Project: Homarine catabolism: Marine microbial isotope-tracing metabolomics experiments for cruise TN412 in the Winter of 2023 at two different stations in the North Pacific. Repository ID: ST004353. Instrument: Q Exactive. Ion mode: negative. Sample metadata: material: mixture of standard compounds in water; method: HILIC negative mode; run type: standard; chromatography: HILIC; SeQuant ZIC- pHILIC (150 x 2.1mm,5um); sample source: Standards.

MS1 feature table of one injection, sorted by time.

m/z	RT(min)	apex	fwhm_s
123.019	9.72	4.8e4	21
100.003	9.73	4.4e4	6
239.140	9.73	4.2e4	60
77.968	9.75	4.2e4	39
151.039	9.75	4.0e4	23
61.027	9.78	5.9e4	12
348.006	9.78	4.4e4	5
61.001	9.80	2.9e5	8
202.048	9.81	1.4e5	10
119.034	9.81	9.1e4	9
61.005	9.81	6.8e4	20
308.013	9.81	4.4e4	7
242.041	9.84	5.9e4	11
61.000	9.86	3.8e5	49
122.035	9.86	1.9e5	6
196.062	9.88	5.0e4	30
112.039	9.88	4.4e4	16
87.044	9.89	2.2e5	216
315.055	9.89	4.7e4	11
209.090	9.91	2.4e5	11
249.083	9.91	8.0e4	9
283.638	9.91	4.5e4	325
283.630	9.91	4.2e4	21
256.236	9.91	4.1e4	53
134.046	9.91	4.1e4	16
171.138	9.91	4.0e4	18
230.103	9.94	1.7e5	10
186.113	9.94	9.7e4	12
117.055	9.94	6.6e4	10
142.086	9.95	9.0e4	12
114.547	9.97	5.9e4	9
105.045	9.99	3.9e5	10
135.030	9.99	6.8e4	18
138.030	9.99	5.1e4	24
117.045	9.99	4.4e4	16
122.071	9.99	3.9e4	33
61.017	10.00	4.4e5	14
90.009	10.00	2.2e5	7
211.912	10.00	7.8e4	8
200.057	10.00	4.4e4	7
61.017	10.02	2.8e5	10
134.894	10.02	1.2e5	10
204.089	10.02	4.9e4	17
212.235	10.02	4.6e4	12
169.051	10.02	4.5e4	9
312.011	10.02	4.4e4	5
208.934	10.03	5.5e4	11
98.966	10.03	5.3e4	9
96.969	10.05	7.8e4	17
92.927	10.05	5.4e4	6
180.925	10.05	4.5e4	6
286.923	10.06	4.5e4	25
151.062	10.09	4.0e4	23
246.930	10.11	1.4e5	93
76.987	10.11	1.3e5	9
61.003	10.11	9.8e4	18
312.902	10.13	8.1e4	16
352.895	10.15	3.9e4	24
212.132	10.16	4.6e4	112
102.027	10.19	1.3e5	35
61.036	10.19	5.8e4	5
201.100	10.19	5.2e4	7
83.013	10.19	5.1e4	31
216.124	10.21	1.8e5	10
138.030	10.21	5.5e4	54
146.054	10.21	4.3e4	10
260.114	10.24	5.1e4	21
337.907	10.24	4.1e4	8
287.077	10.25	6.8e4	15
61.027	10.25	6.5e4	23
96.984	10.25	4.2e4	40
283.630	10.27	4.0e4	64
186.020	10.28	8.0e4	11
215.092	10.28	4.9e4	17
133.051	10.30	4.6e5	5
105.045	10.30	4.1e5	36
131.035	10.30	4.1e5	7
163.062	10.30	3.9e5	7
134.035	10.30	3.8e5	7
122.035	10.30	3.6e5	6
147.067	10.30	2.8e5	6
95.024	10.30	2.5e5	8
175.062	10.30	2.2e5	5
162.066	10.30	2.2e5	5
119.024	10.30	1.2e5	5
200.094	10.30	1.2e5	6
133.040	10.30	1.1e5	11
99.019	10.30	1.1e5	8
201.078	10.30	9.0e4	9
216.089	10.30	8.8e4	6
166.062	10.30	8.4e4	9
174.078	10.30	8.0e4	7
98.035	10.30	7.8e4	19
135.030	10.30	6.3e4	9
84.044	10.30	5.3e4	31
204.089	10.30	5.2e4	16
94.040	10.30	4.8e4	11
148.062	10.30	4.8e4	21
155.035	10.30	4.7e4	7
193.073	10.30	4.6e4	23
199.170	10.30	4.4e4	6
119.035	10.30	4.3e4	9
230.105	10.30	3.9e4	11
82.040	10.31	4.6e5	9
66.008	10.31	2.9e5	5
150.066	10.31	2.6e5	12
108.019	10.31	1.7e5	6
135.067	10.31	1.3e5	4
179.057	10.31	1.1e5	6
84.019	10.31	1.1e5	7
113.035	10.31	6.7e4	7
178.062	10.31	6.5e4	9
127.050	10.31	6.0e4	16
242.104	10.31	5.9e4	8
176.082	10.31	5.6e4	20
72.992	10.31	5.3e4	18
122.071	10.31	4.9e4	42
137.046	10.31	4.3e4	10
206.937	10.31	4.3e4	16
94.003	10.31	4.1e4	13
165.019	10.33	8.4e4	41
222.098	10.33	7.4e4	11
235.121	10.34	4.9e4	61
241.069	10.36	6.5e4	7
61.017	10.37	4.4e5	10
212.236	10.37	5.3e4	14
61.001	10.39	2.5e5	5
61.036	10.39	6.3e4	20
211.911	10.43	6.0e4	17
113.060	10.43	4.7e4	26
144.102	10.45	6.9e4	10
214.080	10.48	1.4e5	29
405.097	10.48	9.3e4	14
134.046	10.53	6.7e4	19
284.983	10.56	5.1e4	10
107.049	10.57	4.1e4	15
188.094	10.59	5.3e4	15
191.057	10.59	5.0e4	12
228.089	10.59	4.7e4	15
114.030	10.60	6.6e4	12
61.005	10.60	5.1e4	7
151.039	10.62	3.9e4	17
97.003	10.63	3.6e5	12
96.976	10.63	1.7e5	264
164.082	10.63	6.1e4	23
158.071	10.63	5.5e4	80
179.018	10.63	5.3e4	7
188.057	10.63	4.7e4	8
196.062	10.63	4.4e4	19
115.029	10.65	4.6e4	16
146.024	10.65	4.2e4	45
137.046	10.65	3.9e4	19
115.003	10.66	5.0e4	22
61.001	10.68	3.4e5	48
117.045	10.68	4.1e4	11
95.060	10.69	4.5e4	39
178.061	10.69	4.1e4	9
225.089	10.71	4.7e4	5
104.024	10.72	7.2e4	30
123.019	10.72	5.6e4	60
61.017	10.76	2.9e5	10
182.043	10.79	1.9e5	10
280.906	10.79	4.0e4	5
90.970	10.80	4.7e5	59
116.071	10.80	2.2e5	7
222.036	10.80	7.1e4	6
288.008	10.80	4.4e4	10
200.041	10.82	5.9e4	9
137.046	10.82	5.1e4	12
72.008	10.82	4.6e4	7
112.039	10.82	4.5e4	31
148.112	10.82	4.5e4	97
204.089	10.82	4.3e4	16
105.045	10.83	3.1e5	23
214.081	10.83	1.4e5	18
116.927	10.85	2.8e5	101
116.024	10.85	8.6e4	10
127.050	10.85	4.9e4	18
61.001	10.86	3.7e5	53
135.030	10.86	6.7e4	8
61.027	10.88	8.5e4	31
331.003	10.88	7.5e4	9
188.057	10.88	5.1e4	5
243.036	10.88	5.0e4	14
176.082	10.88	4.4e4	10
225.038	10.89	2.5e5	12
99.008	10.91	9.6e4	12
61.036	10.91	7.1e4	25
283.029	10.91	4.7e4	13
151.050	10.91	4.2e4	13
73.028	10.92	4.4e5	22
349.001	10.92	5.1e4	10
266.052	10.94	5.1e4	13
80.964	10.97	3.8e5	128
217.072	10.97	6.2e4	15
61.001	10.98	2.2e5	6
189.077	11.00	2.2e5	16
214.080	11.01	1.7e5	190
135.970	11.03	6.3e4	28
150.030	11.03	4.7e4	19
